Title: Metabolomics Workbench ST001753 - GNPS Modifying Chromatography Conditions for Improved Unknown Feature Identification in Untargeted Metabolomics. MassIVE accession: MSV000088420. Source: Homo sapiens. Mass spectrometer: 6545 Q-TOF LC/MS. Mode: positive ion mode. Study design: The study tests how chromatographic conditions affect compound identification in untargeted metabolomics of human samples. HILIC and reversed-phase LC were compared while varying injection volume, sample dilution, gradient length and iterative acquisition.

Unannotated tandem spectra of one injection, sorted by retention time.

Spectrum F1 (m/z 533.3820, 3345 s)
msms <- data.frame(moz = c(104.1072, 253.1400, 255.1557, 301.2129, 309.2009, 474.3001, 533.3804),
  rel_int = c(6, 80, 100, 5, 4, 5, 50))

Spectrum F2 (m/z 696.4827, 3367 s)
msms <- data.frame(moz = c(184.0727, 664.4539, 665.4554),
  rel_int = c(77, 100, 11))

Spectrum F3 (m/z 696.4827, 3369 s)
msms <- data.frame(moz = c(184.0724, 664.4539, 665.4576),
  rel_int = c(73, 100, 10))

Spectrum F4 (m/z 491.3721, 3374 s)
msms <- data.frame(moz = c(211.1294, 212.1333, 239.1606, 303.2281, 491.3701),
  rel_int = c(58, 2, 11, 11, 100))

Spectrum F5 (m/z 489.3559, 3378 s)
msms <- data.frame(moz = c(209.1142, 237.1449, 238.1504, 247.1654, 265.1760, 275.1971, 321.2387, 489.3534),
  rel_int = c(4, 100, 4, 10, 23, 22, 6, 36))

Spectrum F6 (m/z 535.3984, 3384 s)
msms <- data.frame(moz = c(104.1068, 255.1557, 256.1585, 535.3958),
  rel_int = c(11, 100, 3, 46))

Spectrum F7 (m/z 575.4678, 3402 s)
msms <- data.frame(moz = c(67.0657, 81.0821, 83.0977, 95.0984, 109.1137, 121.1148, 139.1259, 185.1312, 279.2456, 389.3529, 435.3567, 539.4532, 557.4655, 575.4749),
  rel_int = c(15, 34, 15, 25, 18, 21, 29, 48, 100, 22, 15, 20, 95, 91))

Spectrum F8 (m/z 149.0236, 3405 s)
msms <- data.frame(moz = c(65.0561, 93.0526, 121.0487),
  rel_int = c(100, 69, 47))

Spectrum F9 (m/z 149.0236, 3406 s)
msms <- data.frame(moz = c(65.0561, 93.0527, 121.0486),
  rel_int = c(100, 70, 47))

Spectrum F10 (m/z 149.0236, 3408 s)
msms <- data.frame(moz = c(65.0545, 93.0508, 121.0469),
  rel_int = c(100, 70, 47))

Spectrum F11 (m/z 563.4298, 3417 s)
msms <- data.frame(moz = c(104.1077, 281.1719, 283.1877, 284.1908, 303.2270, 339.2506, 545.4160, 563.4279),
  rel_int = c(2, 1, 25, 1, 1, 1, 1, 100))

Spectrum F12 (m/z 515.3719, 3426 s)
msms <- data.frame(moz = c(247.1660, 248.1692, 265.1765, 273.1815, 291.1919, 515.3688),
  rel_int = c(100, 4, 68, 59, 24, 9))

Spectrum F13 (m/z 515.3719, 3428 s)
msms <- data.frame(moz = c(247.1659, 248.1687, 265.1765, 273.1813, 291.1920, 515.3685),
  rel_int = c(100, 4, 68, 61, 23, 13))

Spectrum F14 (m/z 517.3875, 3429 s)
msms <- data.frame(moz = c(237.1454, 238.1490, 303.2281, 517.3860),
  rel_int = c(100, 4, 13, 59))

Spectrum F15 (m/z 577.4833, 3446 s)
msms <- data.frame(moz = c(69.0700, 81.0701, 83.0851, 97.1006, 123.1169, 139.1111, 147.1162, 185.1164, 279.2307, 375.3627, 435.3485, 541.4598, 559.4696, 577.4770),
  rel_int = c(14, 18, 12, 15, 11, 28, 11, 22, 40, 10, 10, 18, 79, 100))

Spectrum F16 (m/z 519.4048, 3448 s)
msms <- data.frame(moz = c(104.1065, 184.0724, 239.1607, 303.2283, 501.3936, 519.3998),
  rel_int = c(3, 9, 100, 15, 6, 80))

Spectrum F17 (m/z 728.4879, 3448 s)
msms <- data.frame(moz = c(86.0963, 184.0722, 728.4863),
  rel_int = c(3, 92, 100))

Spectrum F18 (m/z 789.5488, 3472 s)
msms <- data.frame(moz = c(184.0725, 185.0750, 771.5330, 789.5463),
  rel_int = c(57, 7, 3, 100))

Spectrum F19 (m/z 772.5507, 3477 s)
msms <- data.frame(moz = c(184.0726, 754.5365, 755.5377, 772.5417),
  rel_int = c(79, 100, 16, 7))

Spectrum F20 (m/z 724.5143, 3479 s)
msms <- data.frame(moz = c(184.0728, 692.4846, 693.4861),
  rel_int = c(58, 100, 13))

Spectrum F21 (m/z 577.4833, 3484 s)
msms <- data.frame(moz = c(69.0699, 97.1014, 121.1004, 125.0966, 139.1113, 171.1010, 185.1167, 263.2357, 279.2306, 375.3604, 391.3549, 435.3453, 541.4594, 559.4692),
  rel_int = c(15, 18, 20, 14, 32, 18, 48, 14, 32, 17, 39, 16, 24, 100))

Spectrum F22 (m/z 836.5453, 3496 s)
msms <- data.frame(moz = c(86.0966, 184.0724, 653.4736, 748.4494, 777.4656, 778.4672, 818.5289, 836.5411),
  rel_int = c(3, 4, 6, 1, 19, 2, 1, 100))

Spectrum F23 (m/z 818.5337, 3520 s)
msms <- data.frame(moz = c(86.0964, 184.0719, 635.4618, 759.4557, 760.4607, 800.5762, 818.5304),
  rel_int = c(3, 6, 8, 22, 3, 2, 100))

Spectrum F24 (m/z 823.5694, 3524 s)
msms <- data.frame(moz = c(184.0725, 185.0754, 805.5558, 806.5668, 823.5651),
  rel_int = c(87, 9, 100, 33, 20))

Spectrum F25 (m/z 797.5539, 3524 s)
msms <- data.frame(moz = c(184.0728, 185.0758, 779.5415, 780.5484, 797.5505),
  rel_int = c(81, 10, 100, 14, 37))

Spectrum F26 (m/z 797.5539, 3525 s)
msms <- data.frame(moz = c(184.0728, 185.0756, 779.5412, 780.5490, 797.5515),
  rel_int = c(78, 9, 100, 14, 37))

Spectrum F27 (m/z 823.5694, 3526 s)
msms <- data.frame(moz = c(184.0728, 185.0768, 805.5551, 806.5667, 823.5644),
  rel_int = c(96, 10, 100, 48, 22))

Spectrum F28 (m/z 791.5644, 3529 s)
msms <- data.frame(moz = c(184.0726, 185.0765, 755.5368, 757.5558, 773.5497, 774.5510, 791.5621),
  rel_int = c(100, 15, 4, 23, 29, 3, 11))

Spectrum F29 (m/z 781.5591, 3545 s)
msms <- data.frame(moz = c(184.0727, 185.0755, 763.5490, 781.5552),
  rel_int = c(100, 11, 5, 79))

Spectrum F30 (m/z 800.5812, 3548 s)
msms <- data.frame(moz = c(184.0727, 782.5687, 783.5714, 800.5765),
  rel_int = c(62, 100, 11, 5))

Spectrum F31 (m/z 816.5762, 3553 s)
msms <- data.frame(moz = c(86.0961, 184.0723, 782.5632, 798.5574, 816.5726),
  rel_int = c(3, 91, 5, 9, 100))

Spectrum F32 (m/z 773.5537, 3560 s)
msms <- data.frame(moz = c(104.1093, 124.9996, 184.0727, 185.0760, 727.4387, 756.5543, 773.5515),
  rel_int = c(5, 3, 69, 16, 3, 10, 100))

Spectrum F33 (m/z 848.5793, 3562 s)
msms <- data.frame(moz = c(184.0726, 789.4946, 830.5686, 831.5724, 848.5707),
  rel_int = c(75, 6, 100, 16, 49))

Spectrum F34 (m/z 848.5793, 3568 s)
msms <- data.frame(moz = c(86.0965, 184.0725, 789.4972, 830.5676, 831.5710, 848.5738),
  rel_int = c(4, 67, 5, 100, 14, 47))

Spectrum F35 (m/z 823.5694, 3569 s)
msms <- data.frame(moz = c(184.0727, 185.0757, 640.4959, 764.4886, 805.5552, 806.5681, 823.5637),
  rel_int = c(84, 5, 4, 11, 31, 100, 83))

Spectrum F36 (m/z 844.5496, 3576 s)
msms <- data.frame(moz = c(86.0963, 146.9791, 184.0722, 185.0766, 264.2666, 502.4990, 661.4785, 664.4465, 744.5099, 785.4710, 786.4764, 826.5910, 844.5500),
  rel_int = c(4, 1, 15, 1, 1, 1, 6, 1, 1, 17, 2, 1, 100))

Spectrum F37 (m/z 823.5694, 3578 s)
msms <- data.frame(moz = c(184.0725, 185.0759, 805.5577, 806.5688, 823.5651),
  rel_int = c(79, 3, 21, 100, 27))

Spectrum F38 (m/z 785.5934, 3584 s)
msms <- data.frame(moz = c(184.0724, 185.0756, 767.5762, 768.5879, 785.5827),
  rel_int = c(100, 19, 71, 33, 11))

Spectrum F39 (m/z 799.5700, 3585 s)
msms <- data.frame(moz = c(184.0729, 185.0763, 781.5566, 782.5628, 799.5675),
  rel_int = c(89, 19, 100, 20, 35))

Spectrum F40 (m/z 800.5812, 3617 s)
msms <- data.frame(moz = c(86.0972, 184.0730, 185.0779, 186.0782, 617.4556, 741.4442, 782.5752),
  rel_int = c(7, 100, 12, 6, 10, 14, 6))

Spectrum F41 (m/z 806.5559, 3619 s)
msms <- data.frame(moz = c(59.0730, 184.0725, 185.0762, 222.0882, 341.1223, 537.3411, 550.3515, 606.4125, 621.4364, 650.4384, 661.4675, 662.4716, 706.4649, 806.5560),
  rel_int = c(22, 100, 3, 11, 7, 15, 4, 5, 10, 14, 44, 6, 3, 26))

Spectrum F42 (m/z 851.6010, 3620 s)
msms <- data.frame(moz = c(86.0960, 184.0721, 185.0748, 668.5300, 792.5182, 833.5884, 834.5995, 851.5952),
  rel_int = c(3, 100, 7, 5, 6, 95, 76, 77))

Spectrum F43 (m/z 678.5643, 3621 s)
msms <- data.frame(moz = c(60.0818, 124.9994, 184.0717, 185.0750, 678.5571),
  rel_int = c(3, 3, 100, 13, 15))

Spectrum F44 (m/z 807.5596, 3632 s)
msms <- data.frame(moz = c(59.0730, 60.0802, 184.0724, 185.0756, 222.0878, 341.1220, 537.3412, 538.3439, 607.4148, 622.4396, 650.4386, 651.4398, 662.4689, 807.5560),
  rel_int = c(44, 9, 100, 10, 19, 15, 16, 36, 11, 23, 9, 20, 13, 22))

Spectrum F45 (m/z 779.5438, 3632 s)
msms <- data.frame(moz = c(184.0725, 185.0759, 779.5413),
  rel_int = c(100, 15, 92))

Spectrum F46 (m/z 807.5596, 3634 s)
msms <- data.frame(moz = c(59.0730, 60.0807, 184.0728, 185.0750, 222.0864, 341.1192, 537.3430, 538.3450, 551.3491, 607.4128, 622.4418, 651.4391, 662.4688, 807.5612),
  rel_int = c(24, 4, 100, 16, 10, 5, 9, 25, 5, 6, 15, 10, 10, 56))

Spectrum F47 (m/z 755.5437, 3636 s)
msms <- data.frame(moz = c(184.0731, 185.0761, 755.5421),
  rel_int = c(100, 15, 92))

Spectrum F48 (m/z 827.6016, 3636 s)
msms <- data.frame(moz = c(146.9795, 184.0724, 185.0777, 644.4711, 768.4624, 809.5876, 810.5988),
  rel_int = c(4, 77, 8, 12, 21, 100, 13))

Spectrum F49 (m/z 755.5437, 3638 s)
msms <- data.frame(moz = c(184.0723, 185.0751, 755.5388),
  rel_int = c(100, 18, 96))

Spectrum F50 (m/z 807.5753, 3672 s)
msms <- data.frame(moz = c(184.0728, 185.0760, 807.5730),
  rel_int = c(93, 12, 100))

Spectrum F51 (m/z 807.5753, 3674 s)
msms <- data.frame(moz = c(184.0724, 185.0762, 807.5717),
  rel_int = c(100, 15, 100))

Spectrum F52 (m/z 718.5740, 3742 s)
msms <- data.frame(moz = c(121.0482, 184.0712, 359.8948, 718.5681),
  rel_int = c(5, 100, 24, 51))

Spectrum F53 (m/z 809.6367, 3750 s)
msms <- data.frame(moz = c(184.0725, 750.5018, 809.6482),
  rel_int = c(100, 4, 17))

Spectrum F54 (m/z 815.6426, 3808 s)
msms <- data.frame(moz = c(86.0965, 184.0723, 185.0748, 186.0763, 815.6349),
  rel_int = c(3, 100, 13, 7, 96))

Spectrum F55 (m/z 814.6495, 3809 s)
msms <- data.frame(moz = c(184.0726, 185.0755, 186.0771),
  rel_int = c(100, 9, 7))

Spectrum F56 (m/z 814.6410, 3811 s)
msms <- data.frame(moz = c(184.0726, 185.0752, 186.0771, 814.6334),
  rel_int = c(100, 5, 4, 99))

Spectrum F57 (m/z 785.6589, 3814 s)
msms <- data.frame(moz = c(184.0724, 785.6499),
  rel_int = c(100, 23))

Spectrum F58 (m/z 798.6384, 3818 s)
msms <- data.frame(moz = c(184.0730, 798.6363),
  rel_int = c(100, 40))

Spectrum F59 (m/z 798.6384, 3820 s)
msms <- data.frame(moz = c(184.0727, 798.6365),
  rel_int = c(100, 37))

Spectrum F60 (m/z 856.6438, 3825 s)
msms <- data.frame(moz = c(184.0725, 856.6417),
  rel_int = c(61, 100))
